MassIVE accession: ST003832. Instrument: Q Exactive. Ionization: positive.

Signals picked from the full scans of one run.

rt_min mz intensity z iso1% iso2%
8.93 151.096 5.1e4 - - -
8.93 144.029 4.8e4 - - -
8.93 306.081 4.7e4 - - -
8.96 90.091 1.5e5 - - -
8.96 329.145 9.7e4 - - -
8.96 264.079 5.6e4 - - -
8.96 228.099 5.2e4 - - -
8.96 460.110 4.9e4 - - -
8.96 139.119 4.7e4 - - -
8.96 113.071 4.5e4 - - -
8.96 457.303 4.5e4 - - -
8.98 220.075 1.9e5 - - -
8.98 461.358 1.1e5 - - -
8.98 99.055 6.3e4 - - -
8.98 754.095 4.8e4 - - -
9.01 154.100 1.7e5 - - -
9.01 338.132 1.4e5 - - -
9.03 337.148 2.0e5 - - -
9.03 230.113 1.5e5 - - -
9.03 345.076 8.0e4 - - -
9.06 206.126 4.5e5 - - -
9.06 192.037 3.7e5 - - -
9.06 339.103 1.1e5 - - -
9.06 331.002 6.4e4 - - -
9.08 350.064 3.8e5 - - -
9.08 152.045 3.8e5 - - -
9.08 359.160 2.9e5 - - -
9.10 323.094 4.4e5 - - -
9.10 317.108 1.8e5 - - -
9.10 317.121 1.5e5 - - -
9.13 136.062 3.8e5 - - -
9.13 479.157 3.2e5 - - -
9.13 235.634 2.3e5 - - -
9.15 85.052 4.5e5 - - -
9.18 85.041 3.5e5 - - -
9.18 75.031 3.3e5 - - -
9.18 73.790 3.3e5 - - -
9.18 101.071 2.5e5 - - -
9.18 80.049 1.8e5 - - -
9.20 148.083 5.8e5 - - -
9.20 85.052 5.0e5 - - -
9.20 686.096 3.8e5 - - -
9.20 126.022 2.8e5 - - -
9.20 410.073 1.5e5 - - -
9.20 74.096 1.4e5 - - -
9.20 72.081 9.3e4 - - -
9.23 73.789 1.7e5 - - -
9.25 130.062 5.2e5 - - -
9.25 123.055 4.8e5 - - -
9.25 148.086 3.1e5 - - -
9.27 332.561 5.9e5 - - -
9.27 155.043 5.9e5 - - -
9.27 148.092 4.1e5 - - -
9.27 228.090 3.7e5 - - -
9.27 848.131 3.6e5 - - -
9.27 131.086 3.2e5 - - -
9.27 158.154 1.5e5 - - -
9.27 220.081 1.3e5 - - -
9.30 170.058 3.3e5 - - -
9.30 103.052 1.9e5 - - -
9.30 243.097 1.8e5 - - -
9.32 268.102 2.2e5 - - -
9.32 88.052 1.6e5 - - -
9.32 111.008 1.2e5 - - -
9.32 545.092 1.2e5 - - -
9.35 90.055 5.7e5 - - -
9.35 361.182 4.5e5 - - -
9.35 483.109 2.5e5 - - -
9.35 317.078 1.8e5 - - -
9.35 433.330 9.4e4 - - -
9.35 221.113 8.1e4 - - -
9.37 157.061 5.0e5 - - -
9.37 492.114 4.7e5 - - -
9.37 394.078 4.6e5 - - -
9.37 146.981 3.0e5 - - -
9.37 364.055 2.6e5 - - -
9.37 278.086 2.4e5 - - -
9.37 276.071 1.8e5 - - -
9.37 232.081 1.7e5 - - -
9.37 247.092 1.6e5 - - -
9.37 554.115 1.6e5 - - -
9.37 352.116 1.5e5 - - -
9.37 473.119 1.3e5 - - -
9.37 128.034 1.0e5 - - -
9.37 351.055 9.9e4 - - -
9.37 393.082 9.9e4 - - -
9.40 373.037 4.5e5 - - -
9.40 133.057 4.3e5 - - -
9.40 215.066 3.1e5 - - -
9.40 323.119 3.1e5 - - -
9.40 420.106 2.2e5 - - -
9.40 291.639 2.1e5 - - -
9.40 113.023 2.0e5 - - -
9.40 323.144 1.8e5 - - -
9.40 245.065 1.7e5 - - -
9.40 156.029 1.7e5 - - -
9.40 70.029 1.6e5 - - -
9.40 315.011 1.5e5 - - -
9.40 342.102 1.2e5 - - -
9.40 256.263 1.2e5 - - -
9.40 100.112 8.7e4 - - -
9.40 111.055 7.3e4 - - -
9.42 251.069 3.1e5 - - -
9.42 173.056 3.1e5 - - -
9.42 171.040 2.8e5 - - -
9.42 159.029 2.7e5 - - -
9.42 567.052 2.5e5 - - -
9.42 742.092 2.5e5 - - -
9.42 413.037 1.9e5 - - -
9.42 738.133 1.8e5 - - -
9.42 391.017 1.8e5 - - -
9.42 240.048 1.7e5 - - -
9.42 185.092 1.5e5 - - -
9.42 190.035 1.4e5 - - -
9.42 259.092 1.3e5 - - -
9.42 570.075 1.2e5 - - -
9.42 158.045 1.1e5 - - -
9.42 456.061 8.7e4 - - -
9.42 316.063 8.4e4 - - -
9.42 376.067 8.0e4 - - -
9.42 349.087 7.8e4 - - -
9.44 375.040 5.8e5 1 24 -
9.44 430.064 5.3e5 - - -
9.44 321.092 4.0e5 - - -
9.44 380.098 3.7e5 - - -
9.44 339.103 2.7e5 - - -
9.44 295.113 2.6e5 - - -
9.44 144.066 2.6e5 - - -
9.44 272.043 2.3e5 - - -
9.44 395.027 2.2e5 - - -
9.44 217.082 2.2e5 - - -
9.44 101.060 2.2e5 - - -
9.44 277.102 2.0e5 - - -
9.44 185.056 1.8e5 - - -
9.44 209.077 1.8e5 - - -
9.44 292.113 1.6e5 - - -
9.44 248.076 1.5e5 - - -
9.44 368.049 1.4e5 - - -
9.44 227.102 1.4e5 - - -
9.44 324.092 1.4e5 - - -
9.44 593.041 1.4e5 - - -
9.44 97.028 1.4e5 - - -
9.44 190.082 1.3e5 - - -
9.44 386.092 1.3e5 - - -
9.44 74.060 1.3e5 - - -
9.44 274.103 1.2e5 - - -
9.44 560.058 1.1e5 - - -
9.44 260.076 1.0e5 - - -
9.44 121.069 9.0e4 - - -
9.44 409.088 6.8e4 - - -
9.44 460.020 6.5e4 - - -
9.47 263.087 5.9e5 - - -
9.47 435.019 5.4e5 1 21 -
9.47 210.061 4.8e5 - - -
9.47 416.067 4.2e5 1 32 -
9.47 231.097 4.0e5 - - -
9.47 284.028 3.8e5 - - -
9.47 148.027 3.5e5 - - -
9.47 408.106 3.0e5 1 22 -
9.47 461.016 2.7e5 - - -
9.47 208.093 2.4e5 - - -
9.47 281.061 2.1e5 - - -
9.47 189.050 1.9e5 - - -
9.47 176.055 1.8e5 - - -
9.47 146.045 1.6e5 - - -
9.47 100.076 1.5e5 - - -
9.47 366.083 1.4e5 - - -
9.47 230.027 1.4e5 - - -
9.47 370.097 1.3e5 - - -
9.47 304.113 1.2e5 - - -
9.47 280.102 1.2e5 - - -
9.47 291.081 1.1e5 - - -
9.47 292.972 1.0e5 - - -
9.47 163.071 9.2e4 - - -
9.47 217.107 7.2e4 - - -
9.47 112.039 6.7e4 - - -
9.49 166.071 5.6e5 - - -
9.49 252.071 4.7e5 - - -
9.49 232.042 4.6e5 - - -
9.49 368.098 3.7e5 - - -
9.49 372.044 3.4e5 - - -
9.49 385.054 3.2e5 - - -
9.49 134.045 3.0e5 - - -
9.49 206.066 2.6e5 - - -
9.49 294.081 2.5e5 - - -
9.49 375.052 2.3e5 - - -
9.49 398.016 2.2e5 - - -
9.49 115.050 2.2e5 - - -
9.49 312.092 1.7e5 - - -
9.49 210.097 1.6e5 - - -
9.49 380.087 1.6e5 - - -
9.49 245.076 1.5e5 - - -
9.49 117.066 1.5e5 - - -
9.49 588.085 1.3e5 - - -
9.49 247.128 1.2e5 - - -
9.49 181.083 1.2e5 - - -
9.49 573.097 1.1e5 - - -
9.49 431.060 1.1e5 - - -
9.49 144.077 1.0e5 - - -
9.49 389.011 1.0e5 - - -
